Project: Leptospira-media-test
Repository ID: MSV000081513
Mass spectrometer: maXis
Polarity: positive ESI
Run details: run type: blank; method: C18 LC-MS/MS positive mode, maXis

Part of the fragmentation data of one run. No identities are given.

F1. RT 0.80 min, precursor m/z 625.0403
strong (>30%): 622.0291
medium (5-30%): 623.0325 540.0060

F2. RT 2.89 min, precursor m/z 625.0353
strong (>30%): 622.0286
medium (5-30%): 623.0324 540.0061
weak (<5%): 558.0168

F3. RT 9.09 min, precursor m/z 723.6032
strong (>30%): 723.6011

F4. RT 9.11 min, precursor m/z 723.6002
strong (>30%): 723.6013

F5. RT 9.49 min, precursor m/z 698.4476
strong (>30%): 698.4507
medium (5-30%): 384.3256 401.3520 385.3379 665.5961 675.4404

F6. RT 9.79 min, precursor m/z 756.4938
strong (>30%): 756.4929
medium (5-30%): 417.2461 733.5079
weak (<5%): 591.3703 87.0437

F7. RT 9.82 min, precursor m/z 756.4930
strong (>30%): 756.4897
medium (5-30%): 184.0688 733.4789 734.4899

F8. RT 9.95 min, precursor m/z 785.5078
strong (>30%): 785.5154
medium (5-30%): 762.5016 184.0778

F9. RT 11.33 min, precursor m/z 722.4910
strong (>30%): 551.3294 663.4519 607.3914 495.2662 685.4359 664.4573 496.2722 608.3913
medium (5-30%): 552.3303 686.4392 665.4608 553.3317 609.3987 439.2021
weak (<5%): 440.2040

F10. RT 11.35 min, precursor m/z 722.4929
strong (>30%): 495.2651 607.3923 551.3310 663.4545 685.4359 608.3972 552.3358 664.4595 496.2683
medium (5-30%): 686.4386 439.2048 665.4610 609.3961 553.3357
weak (<5%): 497.2690

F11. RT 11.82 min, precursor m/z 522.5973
strong (>30%): 522.5977
medium (5-30%): 133.9753
weak (<5%): 115.9626
